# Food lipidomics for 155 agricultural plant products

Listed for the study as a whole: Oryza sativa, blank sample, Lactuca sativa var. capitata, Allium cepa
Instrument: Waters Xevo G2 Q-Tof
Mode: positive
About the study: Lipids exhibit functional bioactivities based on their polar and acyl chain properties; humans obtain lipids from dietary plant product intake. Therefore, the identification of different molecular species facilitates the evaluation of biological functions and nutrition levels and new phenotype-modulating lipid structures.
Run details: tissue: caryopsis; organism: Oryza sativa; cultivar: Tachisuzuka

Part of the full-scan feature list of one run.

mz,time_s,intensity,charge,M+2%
302.196,200,6.3e2,-,-
443.393,200,5.9e2,-,-
167.107,201,1.0e3,-,-
246.173,201,6.9e2,-,-
478.343,201,6.4e2,-,-
445.368,201,1.5e3,-,-
772.561,201,9.6e2,-,-
211.134,202,1.8e3,-,-
817.585,202,1.0e3,-,-
436.342,202,8.3e2,-,-
272.189,202,5.9e2,-,-
251.185,203,1.4e3,-,-
817.567,203,6.5e2,-,-
422.330,203,6.1e2,-,-
312.325,204,1.4e3,-,-
405.297,204,1.1e3,-,-
288.180,204,1.0e3,-,-
251.190,204,7.4e2,-,-
197.153,204,7.3e2,-,-
408.362,204,7.3e2,-,-
262.156,204,6.0e2,-,-
613.385,204,1.7e3,-,-
225.112,204,8.9e2,-,-
171.101,204,7.1e2,-,-
130.160,205,6.5e2,-,-
197.120,206,7.9e2,-,-
267.149,206,7.2e2,-,-
205.084,207,8.8e2,-,-
193.121,207,6.2e2,-,-
185.082,208,8.1e2,-,-
450.360,208,6.5e2,-,-
195.102,210,7.5e2,-,-
255.120,210,6.4e2,-,-
425.381,211,1.2e3,-,-
205.088,211,9.4e2,-,-
244.158,211,8.6e2,-,-
464.370,213,1.2e3,-,-
151.097,213,1.0e3,-,-
201.115,213,8.9e2,-,-
213.150,213,8.0e2,-,-
478.373,213,7.7e2,-,-
477.366,213,1.3e3,-,-
157.082,213,9.6e2,-,-
457.274,213,8.0e2,-,-
171.148,215,1.6e3,-,-
488.393,215,1.6e3,-,-
551.420,215,1.0e3,-,-
774.548,215,9.6e2,-,-
260.150,215,9.3e2,-,-
241.108,215,6.8e2,-,-
569.410,216,1.6e3,-,-
552.423,216,1.0e3,-,-
275.164,216,9.5e2,-,-
384.350,216,8.6e2,-,-
195.140,216,7.5e2,-,-
269.246,217,5.9e2,-,-
137.096,218,8.6e2,-,-
318.187,218,6.3e2,-,-
445.367,219,1.6e3,-,-
103.114,219,8.6e2,-,-
223.136,219,6.0e2,-,-
851.543,220,1.3e3,-,-
139.078,220,8.1e2,-,-
272.154,220,6.4e2,-,-
288.176,220,5.9e2,-,-
728.519,221,1.9e3,-,-
139.049,221,1.0e3,-,-
185.116,221,8.9e2,-,-
241.143,221,8.4e2,-,-
646.481,221,6.7e2,-,-
371.313,221,1.3e3,-,-
171.103,221,9.8e2,-,-
642.513,221,8.3e2,-,-
187.130,221,6.8e2,-,-
476.406,222,1.7e3,-,-
251.182,222,1.4e3,-,-
882.514,222,1.2e3,-,-
225.146,222,9.7e2,-,-
421.331,222,6.7e2,-,-
167.102,222,6.4e2,-,-
167.037,222,6.0e2,-,-
877.572,223,1.8e3,-,-
170.128,223,1.6e3,-,-
129.103,223,1.2e3,-,-
280.159,223,8.5e2,-,-
269.140,223,7.0e2,-,-
274.167,223,6.0e2,-,-
434.333,224,7.8e2,-,-
201.111,224,6.0e2,-,-
139.114,224,6.0e2,-,-
762.527,225,1.8e3,-,-
211.131,225,1.6e3,-,-
188.959,225,1.5e3,-,-
439.389,225,1.1e3,-,-
195.131,225,7.5e2,-,-
338.342,225,7.1e2,-,-
155.109,225,1.3e3,-,-
255.163,225,1.0e3,-,-
141.093,225,9.1e2,-,-
712.505,225,7.4e2,-,-
464.374,225,6.4e2,-,-
185.120,226,1.3e3,-,-
144.981,226,7.6e2,-,-
789.536,227,1.1e3,-,-
267.160,227,8.9e2,-,-
167.107,227,8.5e2,-,-
763.525,227,7.6e2,-,-
229.145,227,1.1e3,-,-
211.096,227,8.2e2,-,-
449.340,227,6.9e2,-,-
413.265,228,1.2e3,1,-
634.450,228,6.8e2,-,-
193.146,228,7.2e2,-,-
197.155,228,6.4e2,-,-
624.523,229,1.6e3,-,-
627.445,229,1.3e3,-,-
589.485,229,1.2e3,1,-
802.588,229,6.9e2,-,-
616.489,229,6.0e2,-,-
651.543,230,1.1e3,-,-
338.335,230,1.0e3,-,-
129.104,230,9.8e2,-,-
197.121,230,9.4e2,-,-
201.114,230,7.7e2,-,-
255.160,230,7.4e2,-,-
195.137,230,6.2e2,-,-
139.080,232,7.2e2,-,-
253.146,232,6.4e2,-,-
244.161,234,1.0e3,-,-
195.125,234,9.0e2,-,-
626.477,234,6.4e2,-,-
157.095,234,6.4e2,-,-
447.347,235,1.8e3,-,-
449.353,235,1.4e3,1,-
193.128,235,8.9e2,-,-
255.121,235,8.3e2,-,-
101.061,235,7.9e2,-,-
371.316,237,9.7e2,-,-
185.117,238,1.3e3,-,-
631.491,238,1.3e3,-,-
209.118,238,9.5e2,-,-
718.527,238,8.7e2,-,-
478.362,238,7.9e2,-,-
262.167,238,6.1e2,-,-
171.133,238,6.0e2,-,-
627.539,239,1.2e3,-,-
251.187,239,1.1e3,-,-
193.144,239,1.0e3,-,-
229.150,239,9.9e2,-,-
246.168,239,7.7e2,-,-
155.070,239,6.8e2,-,-
213.114,240,1.5e3,-,-
199.095,240,7.8e2,-,-
119.091,241,7.7e2,-,-
121.124,243,1.6e3,-,-
805.572,243,1.6e3,-,-
788.579,243,8.7e2,-,-
445.363,244,1.2e3,-,-
577.520,244,1.1e3,-,-
859.529,245,1.9e3,-,-
151.100,245,7.3e2,-,-
637.502,245,1.1e3,-,-
253.142,245,8.3e2,-,-
199.136,245,6.3e2,-,-
735.572,246,6.9e2,-,-
197.118,246,6.2e2,-,-
411.377,247,1.4e3,-,-
485.430,247,1.0e3,-,-
864.563,247,8.3e2,-,-
244.153,247,6.7e2,-,-
770.565,248,1.8e3,-,-
193.149,248,9.9e2,-,-
239.137,248,6.4e2,-,-
807.504,248,6.1e2,-,-
655.441,250,1.8e3,-,-
183.106,250,1.1e3,-,-
885.535,250,8.7e2,-,-
371.316,250,7.7e2,-,-
237.180,250,6.8e2,-,-
209.116,250,6.0e2,-,-
211.135,251,1.3e3,-,-
205.090,251,8.5e2,-,-
255.157,251,7.6e2,-,-
103.114,251,6.7e2,-,-
115.077,251,6.4e2,-,-
691.507,252,8.1e2,-,-
425.382,252,8.0e2,-,-
253.149,252,6.9e2,-,-
533.293,253,1.7e3,-,-
759.435,254,1.8e3,-,-
720.541,254,1.2e3,-,-
288.187,254,7.7e2,-,-
271.156,256,7.3e2,-,-
764.543,256,7.0e2,-,-
744.562,256,6.6e2,-,-
144.984,256,6.6e2,-,-
318.187,256,6.3e2,-,-
251.189,259,9.2e2,-,-
190.959,263,1.7e3,-,-
227.130,266,1.9e3,-,-
